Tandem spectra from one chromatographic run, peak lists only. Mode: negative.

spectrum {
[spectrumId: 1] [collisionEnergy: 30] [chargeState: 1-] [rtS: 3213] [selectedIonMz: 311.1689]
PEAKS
83.0911 [16];
147.1828 [18];
183.0111 [94];
311.1687 [1000]
}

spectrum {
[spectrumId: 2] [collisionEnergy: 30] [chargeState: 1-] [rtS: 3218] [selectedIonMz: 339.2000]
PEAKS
69.0066 [22];
69.8854 [19];
86.0697 [24];
115.0976 [25];
180.1753 [28];
183.0109 [90];
302.9352 [28];
339.2000 [1000]
}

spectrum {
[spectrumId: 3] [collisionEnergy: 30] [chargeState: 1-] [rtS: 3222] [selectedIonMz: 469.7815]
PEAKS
60.0458 [851];
92.0562 [853];
160.1040 [943];
227.9088 [950];
264.2645 [888];
305.3720 [1000]
}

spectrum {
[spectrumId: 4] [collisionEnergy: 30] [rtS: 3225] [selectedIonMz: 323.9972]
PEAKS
50.0910 [364];
50.8843 [387];
51.0795 [398];
76.1927 [444];
91.5729 [1000];
91.5782 [920];
112.5384 [491];
141.3681 [452];
261.8936 [644]
}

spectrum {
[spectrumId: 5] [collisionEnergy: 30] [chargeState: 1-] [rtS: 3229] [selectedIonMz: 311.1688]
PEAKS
68.0750 [12];
127.9097 [11];
183.0108 [78];
289.1823 [17];
311.1686 [1000]
}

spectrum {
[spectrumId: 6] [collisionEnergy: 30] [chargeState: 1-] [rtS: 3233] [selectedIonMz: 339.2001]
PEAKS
87.9409 [23];
183.0115 [68];
288.2852 [30];
298.1322 [27];
339.1996 [1000]
}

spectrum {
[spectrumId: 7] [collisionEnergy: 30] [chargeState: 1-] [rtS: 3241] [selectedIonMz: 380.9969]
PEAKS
52.0518 [699];
143.0986 [852];
180.9896 [850];
221.9817 [791];
230.9858 [1000];
280.1644 [868];
333.0123 [907]
}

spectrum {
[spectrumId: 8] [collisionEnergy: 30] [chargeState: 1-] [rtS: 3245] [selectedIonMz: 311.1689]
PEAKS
83.9324 [19];
183.0102 [84];
305.9633 [21];
311.1686 [1000]
}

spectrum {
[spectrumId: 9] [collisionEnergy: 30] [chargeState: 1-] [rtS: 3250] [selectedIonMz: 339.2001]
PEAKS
119.8351 [25];
183.0106 [53];
246.7462 [26];
303.9418 [30];
339.1998 [1000]
}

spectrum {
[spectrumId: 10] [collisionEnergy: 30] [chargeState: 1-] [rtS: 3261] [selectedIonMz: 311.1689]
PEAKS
137.9806 [17];
183.0115 [83];
232.1475 [18];
278.8961 [19];
311.1688 [1000]
}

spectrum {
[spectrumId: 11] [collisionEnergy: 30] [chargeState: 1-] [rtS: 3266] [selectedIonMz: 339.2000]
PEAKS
183.0117 [55];
239.2094 [29];
303.9396 [34];
339.2001 [1000]
}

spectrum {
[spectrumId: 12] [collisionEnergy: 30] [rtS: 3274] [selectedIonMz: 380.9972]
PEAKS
60.0076 [740];
93.0243 [853];
304.9196 [1000];
310.9115 [918]
}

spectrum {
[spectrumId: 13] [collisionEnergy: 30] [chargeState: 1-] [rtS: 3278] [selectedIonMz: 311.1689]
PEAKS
75.0381 [12];
75.0701 [15];
169.9443 [14];
183.0109 [73];
311.1686 [1000]
}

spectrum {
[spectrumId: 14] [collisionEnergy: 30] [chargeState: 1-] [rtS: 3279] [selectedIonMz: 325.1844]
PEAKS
54.9764 [20];
98.9750 [27];
183.0111 [55];
241.7741 [24];
270.8640 [22];
325.1842 [1000]
}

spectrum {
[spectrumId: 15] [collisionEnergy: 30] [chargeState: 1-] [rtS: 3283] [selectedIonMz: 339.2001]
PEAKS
91.5737 [55];
91.5786 [31];
94.0030 [22];
136.2289 [24];
183.0111 [77];
339.2000 [1000]
}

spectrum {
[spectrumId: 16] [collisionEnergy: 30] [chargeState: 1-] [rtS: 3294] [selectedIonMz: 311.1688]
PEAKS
67.0568 [15];
72.0858 [15];
73.0792 [15];
88.8886 [15];
111.9971 [17];
117.1189 [16];
183.0109 [79];
210.8809 [19];
311.1686 [1000]
}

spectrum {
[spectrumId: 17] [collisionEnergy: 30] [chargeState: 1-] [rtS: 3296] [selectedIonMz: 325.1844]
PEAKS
62.8878 [19];
85.9461 [20];
95.0277 [20];
103.9877 [21];
148.1857 [20];
183.0113 [93];
301.2766 [19];
325.1840 [1000]
}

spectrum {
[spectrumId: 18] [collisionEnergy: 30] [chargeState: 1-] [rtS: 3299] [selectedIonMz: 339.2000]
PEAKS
119.8369 [33];
165.9345 [31];
183.0116 [68];
296.0364 [29];
339.2001 [1000]
}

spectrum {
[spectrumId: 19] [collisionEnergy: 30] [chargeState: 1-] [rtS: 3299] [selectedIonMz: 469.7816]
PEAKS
101.0347 [871];
112.1008 [947];
136.0407 [1000];
156.0636 [965]
}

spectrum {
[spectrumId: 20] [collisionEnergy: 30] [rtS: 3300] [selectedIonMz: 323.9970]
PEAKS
69.7268 [384];
74.6199 [340];
76.2920 [264];
79.5621 [244];
91.5748 [1000];
130.1265 [311];
132.2261 [296];
153.9114 [281];
160.8768 [329]
}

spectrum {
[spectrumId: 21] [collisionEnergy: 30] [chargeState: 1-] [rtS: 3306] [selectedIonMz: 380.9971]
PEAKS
134.0769 [832];
165.8534 [935];
372.1925 [1000]
}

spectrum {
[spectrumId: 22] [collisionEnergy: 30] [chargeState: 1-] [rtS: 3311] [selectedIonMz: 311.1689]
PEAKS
58.9880 [15];
86.9835 [17];
183.0113 [79];
256.0733 [23];
306.1765 [20];
311.1687 [1000]
}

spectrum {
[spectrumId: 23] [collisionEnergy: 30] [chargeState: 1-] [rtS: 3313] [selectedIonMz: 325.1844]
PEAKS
50.9385 [15];
115.0699 [17];
120.9561 [19];
121.9759 [20];
132.1337 [20];
183.0108 [75];
249.2383 [21];
325.1841 [1000]
}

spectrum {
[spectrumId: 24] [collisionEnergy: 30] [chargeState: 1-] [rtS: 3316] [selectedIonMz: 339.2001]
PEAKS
69.8878 [30];
152.1674 [30];
183.0115 [67];
260.0677 [34];
269.8889 [30];
339.1997 [1000]
}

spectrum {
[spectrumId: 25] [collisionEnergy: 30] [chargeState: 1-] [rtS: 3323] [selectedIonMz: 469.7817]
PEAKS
55.0252 [680];
60.0802 [647];
80.8969 [815];
108.0584 [668];
115.1316 [804];
244.9488 [797];
283.8004 [1000];
365.0764 [854];
451.9731 [835]
}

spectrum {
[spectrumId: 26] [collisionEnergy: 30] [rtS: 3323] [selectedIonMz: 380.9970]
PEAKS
62.0016 [637];
79.9704 [800];
89.0333 [734];
101.9925 [691];
164.8008 [837];
180.9876 [1000];
196.9034 [728];
305.9931 [777];
380.9982 [967]
}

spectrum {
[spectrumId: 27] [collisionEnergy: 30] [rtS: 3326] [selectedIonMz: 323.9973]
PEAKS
56.0347 [662];
98.0830 [863];
142.1743 [1000];
147.1290 [862];
200.8597 [953]
}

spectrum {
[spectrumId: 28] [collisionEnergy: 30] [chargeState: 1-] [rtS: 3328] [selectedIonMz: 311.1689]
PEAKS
53.9566 [18];
101.9111 [19];
183.0109 [82];
311.1685 [1000]
}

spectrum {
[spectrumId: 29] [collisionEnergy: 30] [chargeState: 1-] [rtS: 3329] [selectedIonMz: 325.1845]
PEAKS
159.0298 [17];
180.1992 [18];
183.0112 [59];
289.7333 [18];
325.1844 [1000]
}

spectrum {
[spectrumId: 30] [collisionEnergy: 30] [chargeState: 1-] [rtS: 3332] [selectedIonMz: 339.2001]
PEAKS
77.8989 [27];
183.0110 [63];
303.9375 [36];
339.2000 [1000]
}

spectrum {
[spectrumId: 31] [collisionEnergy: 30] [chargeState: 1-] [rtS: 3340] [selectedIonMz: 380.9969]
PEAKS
98.1272 [782];
113.8381 [762];
129.0345 [818];
165.8428 [808];
209.1606 [929];
245.1519 [812];
303.0562 [903];
321.2148 [1000]
}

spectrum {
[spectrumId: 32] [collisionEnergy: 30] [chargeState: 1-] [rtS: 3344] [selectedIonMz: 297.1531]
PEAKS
80.0877 [44];
92.8878 [51];
94.9935 [84];
144.9901 [129];
261.8924 [142];
297.1530 [1000]
}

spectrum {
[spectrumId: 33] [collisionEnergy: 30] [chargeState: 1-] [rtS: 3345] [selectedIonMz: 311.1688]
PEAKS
59.0451 [18];
69.9986 [15];
162.9928 [20];
182.9967 [20];
183.0105 [101];
214.0288 [18];
214.7747 [20];
216.0099 [23];
311.1687 [1000]
}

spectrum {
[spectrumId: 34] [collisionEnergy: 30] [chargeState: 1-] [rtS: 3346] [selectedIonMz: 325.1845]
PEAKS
152.1647 [25];
183.0113 [83];
219.2662 [25];
225.9043 [26];
248.0278 [25];
325.1844 [1000]
}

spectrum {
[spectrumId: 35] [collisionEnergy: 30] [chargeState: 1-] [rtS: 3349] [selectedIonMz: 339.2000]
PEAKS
54.9528 [22];
55.0738 [22];
89.9057 [22];
183.0110 [52];
195.9038 [27];
252.1894 [34];
270.1266 [30];
303.9395 [33];
339.2003 [1000]
}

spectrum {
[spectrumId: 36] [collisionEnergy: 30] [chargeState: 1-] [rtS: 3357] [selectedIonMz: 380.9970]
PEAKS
50.1450 [243];
54.0448 [196];
54.6054 [221];
57.8406 [242];
59.1542 [216];
74.6580 [234];
79.3512 [270];
79.5638 [292];
91.5745 [1000];
102.6806 [271];
108.6478 [260];
193.9131 [274];
295.1021 [279]
}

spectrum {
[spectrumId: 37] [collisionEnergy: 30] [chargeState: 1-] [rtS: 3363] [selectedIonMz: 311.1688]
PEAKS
84.8861 [17];
172.0518 [16];
183.0105 [80];
216.0086 [22];
311.1686 [1000]
}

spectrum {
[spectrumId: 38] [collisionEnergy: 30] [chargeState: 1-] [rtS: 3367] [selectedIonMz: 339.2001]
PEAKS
55.7178 [29];
60.3327 [30];
91.5741 [102];
183.0107 [52];
339.2000 [1000]
}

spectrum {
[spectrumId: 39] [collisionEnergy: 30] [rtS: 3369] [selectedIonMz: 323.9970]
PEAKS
50.2923 [180];
50.3272 [177];
51.3886 [181];
61.9967 [196];
91.5755 [1000];
95.1623 [205];
97.3956 [189];
101.1931 [216];
137.4410 [202];
252.6999 [260];
311.9263 [241]
}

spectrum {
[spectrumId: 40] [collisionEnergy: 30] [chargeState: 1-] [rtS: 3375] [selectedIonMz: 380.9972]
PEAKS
65.9357 [673];
130.9914 [1000];
176.8904 [879];
197.0499 [769];
290.7407 [853]
}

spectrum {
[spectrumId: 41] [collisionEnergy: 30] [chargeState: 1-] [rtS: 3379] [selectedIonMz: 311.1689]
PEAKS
148.8255 [16];
183.0109 [103];
238.2738 [19];
283.9906 [19];
311.1688 [1000]
}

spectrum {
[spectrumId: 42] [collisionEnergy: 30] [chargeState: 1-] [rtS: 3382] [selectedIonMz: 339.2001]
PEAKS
183.0113 [73];
189.0722 [37];
197.0849 [37];
303.9402 [38];
339.1996 [1000]
}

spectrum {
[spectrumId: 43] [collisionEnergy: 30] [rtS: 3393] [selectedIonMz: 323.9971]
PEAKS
80.2975 [403];
86.1337 [461];
91.5629 [471];
91.5767 [1000];
117.3265 [521];
138.2213 [505];
165.4868 [495];
308.6737 [588]
}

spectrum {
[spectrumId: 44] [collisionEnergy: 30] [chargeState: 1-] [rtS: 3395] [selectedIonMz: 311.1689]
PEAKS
70.0641 [16];
141.8410 [19];
183.0107 [104];
193.9348 [20];
193.9546 [19];
219.9693 [19];
227.8019 [19];
292.3427 [22];
311.1688 [1000]
}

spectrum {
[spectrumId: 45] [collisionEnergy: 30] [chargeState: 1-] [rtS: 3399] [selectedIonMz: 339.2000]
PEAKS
62.0339 [17];
64.0902 [23];
65.9373 [19];
84.8762 [20];
133.1416 [28];
152.9790 [23];
183.0111 [73];
206.8245 [25];
276.8586 [22];
339.2000 [1000]
}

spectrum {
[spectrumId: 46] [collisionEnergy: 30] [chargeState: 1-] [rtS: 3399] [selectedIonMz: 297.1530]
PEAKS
63.9822 [37];
69.0240 [45];
94.9936 [84];
96.0819 [48];
99.9126 [51];
144.9899 [113];
176.0586 [45];
183.0111 [70];
219.8463 [61];
261.8936 [83];
283.7036 [63];
297.1528 [1000]
}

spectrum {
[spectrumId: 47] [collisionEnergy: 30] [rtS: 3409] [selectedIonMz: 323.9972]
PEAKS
60.0952 [277];
64.1207 [273];
91.5753 [1000];
92.9284 [317];
129.2480 [328];
166.8311 [345];
265.4533 [352]
}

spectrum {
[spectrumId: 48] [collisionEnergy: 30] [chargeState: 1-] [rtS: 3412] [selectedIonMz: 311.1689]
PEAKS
61.9880 [14];
62.0708 [16];
65.9593 [18];
93.0543 [16];
136.8856 [17];
171.0923 [19];
183.0106 [81];
245.2615 [21];
303.8742 [21];
311.1685 [1000]
}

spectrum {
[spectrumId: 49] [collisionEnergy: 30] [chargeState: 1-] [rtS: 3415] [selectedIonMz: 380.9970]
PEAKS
130.9909 [910];
180.9885 [1000];
230.9857 [817];
309.7017 [771]
}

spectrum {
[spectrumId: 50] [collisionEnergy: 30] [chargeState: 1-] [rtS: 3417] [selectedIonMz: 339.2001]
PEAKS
168.8835 [27];
183.0104 [79];
218.1072 [27];
277.9508 [30];
303.9401 [37];
339.1997 [1000]
}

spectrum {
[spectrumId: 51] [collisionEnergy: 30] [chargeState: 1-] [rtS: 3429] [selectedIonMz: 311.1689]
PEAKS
68.9801 [15];
71.0704 [15];
98.9031 [18];
150.1846 [17];
183.0112 [93];
311.1686 [1000]
}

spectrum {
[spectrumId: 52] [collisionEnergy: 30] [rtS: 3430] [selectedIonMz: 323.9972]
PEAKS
73.0277 [693];
96.9592 [804];
97.9619 [800];
103.0645 [741];
117.0621 [753];
274.1342 [867];
300.7462 [1000];
301.1373 [876]
}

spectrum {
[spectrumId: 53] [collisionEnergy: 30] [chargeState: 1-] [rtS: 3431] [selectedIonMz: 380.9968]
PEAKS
50.6986 [257];
60.1800 [226];
89.3215 [263];
91.5762 [1000];
180.9880 [333]
}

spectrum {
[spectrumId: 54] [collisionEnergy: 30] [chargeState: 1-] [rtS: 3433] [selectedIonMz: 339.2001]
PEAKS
70.7364 [27];
73.5880 [27];
91.5715 [37];
91.5769 [92];
97.3207 [35];
120.7005 [31];
157.1636 [30];
183.0109 [54];
331.4446 [32];
339.2000 [1000]
}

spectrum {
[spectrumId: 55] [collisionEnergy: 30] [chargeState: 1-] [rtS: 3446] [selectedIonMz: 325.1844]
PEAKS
144.8811 [23];
183.0109 [82];
191.0973 [19];
258.0703 [22];
261.8988 [21];
300.9855 [19];
325.1841 [1000]
}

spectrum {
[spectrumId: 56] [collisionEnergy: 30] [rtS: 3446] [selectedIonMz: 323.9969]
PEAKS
72.0840 [708];
81.8711 [788];
81.8760 [834];
103.9190 [1000];
145.1748 [781];
245.1292 [931];
254.2046 [803]
}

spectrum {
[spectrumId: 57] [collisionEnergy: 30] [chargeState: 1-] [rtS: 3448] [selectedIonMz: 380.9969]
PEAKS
63.2432 [271];
91.5741 [1000];
133.0274 [302];
165.2450 [344]
}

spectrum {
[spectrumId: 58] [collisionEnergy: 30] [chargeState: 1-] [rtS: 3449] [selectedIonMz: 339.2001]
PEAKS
103.9195 [31];
155.9909 [30];
183.0112 [89];
185.1947 [34];
325.7792 [31];
339.1998 [1000]
}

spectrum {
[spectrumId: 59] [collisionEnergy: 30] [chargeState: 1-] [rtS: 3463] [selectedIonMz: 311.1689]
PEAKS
183.0107 [125];
190.0114 [22];
240.8216 [21];
311.1688 [1000]
}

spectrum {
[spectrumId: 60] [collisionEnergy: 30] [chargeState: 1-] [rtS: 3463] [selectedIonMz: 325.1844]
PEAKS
61.9871 [16];
67.9466 [20];
67.9566 [20];
140.8589 [20];
183.0110 [73];
243.2367 [23];
325.1843 [1000]
}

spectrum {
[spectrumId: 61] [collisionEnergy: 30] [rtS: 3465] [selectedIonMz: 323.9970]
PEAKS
61.9372 [853];
67.0936 [883];
86.9520 [870];
193.1905 [1000]
}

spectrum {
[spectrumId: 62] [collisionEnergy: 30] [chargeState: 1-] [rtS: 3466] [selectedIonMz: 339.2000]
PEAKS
102.9653 [32];
183.0112 [104];
216.8086 [33];
339.1998 [1000]
}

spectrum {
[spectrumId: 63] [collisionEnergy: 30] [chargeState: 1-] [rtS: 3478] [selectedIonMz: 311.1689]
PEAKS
51.9239 [17];
71.0648 [16];
92.9025 [17];
126.9155 [20];
183.0108 [98];
311.1687 [1000]
}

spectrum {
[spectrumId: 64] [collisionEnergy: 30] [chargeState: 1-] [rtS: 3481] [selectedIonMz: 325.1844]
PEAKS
115.9713 [19];
135.8412 [23];
157.0116 [24];
181.9163 [24];
183.0115 [75];
222.8520 [24];
242.8329 [23];
325.1843 [1000]
}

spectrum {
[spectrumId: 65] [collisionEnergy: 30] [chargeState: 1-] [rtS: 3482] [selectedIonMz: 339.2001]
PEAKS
148.8898 [29];
170.9101 [32];
183.0111 [57];
249.0800 [39];
303.9391 [35];
339.2000 [1000]
}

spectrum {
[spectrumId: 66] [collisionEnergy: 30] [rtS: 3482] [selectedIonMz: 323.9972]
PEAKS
78.8482 [407];
84.3341 [456];
89.6370 [409];
89.8548 [456];
91.5727 [1000];
91.5778 [661];
104.9273 [462];
270.6536 [550]
}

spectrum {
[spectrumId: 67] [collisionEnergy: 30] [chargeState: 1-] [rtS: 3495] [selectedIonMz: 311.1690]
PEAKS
73.8804 [19];
183.0114 [125];
225.9359 [22];
291.8683 [24];
311.1687 [1000]
}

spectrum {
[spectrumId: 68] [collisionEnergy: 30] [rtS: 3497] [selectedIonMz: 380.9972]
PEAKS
111.0661 [638];
122.1123 [499];
126.0970 [611];
180.9882 [880];
230.9851 [1000]
}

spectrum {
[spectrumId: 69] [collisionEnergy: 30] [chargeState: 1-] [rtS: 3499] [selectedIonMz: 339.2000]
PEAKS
52.2169 [36];
81.3788 [28];
91.5724 [42];
91.5773 [65];
163.7224 [32];
183.0106 [55];
233.5283 [35];
339.2000 [1000]
}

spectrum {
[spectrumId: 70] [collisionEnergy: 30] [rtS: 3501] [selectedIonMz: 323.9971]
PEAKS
103.0316 [801];
106.9007 [874];
148.1189 [1000];
223.0215 [920]
}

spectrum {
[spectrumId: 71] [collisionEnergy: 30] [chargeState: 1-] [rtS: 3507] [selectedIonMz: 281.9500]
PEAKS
50.4127 [301];
54.3720 [323];
58.8537 [377];
59.4630 [344];
61.9868 [473];
91.5747 [1000];
92.5555 [490];
102.5583 [377];
104.4956 [478];
105.8431 [389];
177.3655 [461];
219.5747 [445];
277.2510 [470]
}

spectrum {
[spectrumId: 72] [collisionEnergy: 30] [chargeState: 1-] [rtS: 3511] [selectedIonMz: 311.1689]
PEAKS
68.9684 [18];
183.0109 [81];
205.2521 [22];
289.2008 [20];
311.1687 [1000]
}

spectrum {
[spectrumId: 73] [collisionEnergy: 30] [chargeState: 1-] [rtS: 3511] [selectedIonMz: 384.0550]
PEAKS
59.9783 [284];
85.0842 [322];
183.9121 [1000];
268.0073 [600]
}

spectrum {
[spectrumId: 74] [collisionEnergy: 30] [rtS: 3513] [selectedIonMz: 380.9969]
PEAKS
58.9042 [581];
91.0665 [594];
180.9883 [1000]
}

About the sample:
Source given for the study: Reticulitermes speratus
Mass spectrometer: Q Exactive
Run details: tissue: Queen food; organism: Reticulitermes speratus; isolate: QF_MT552
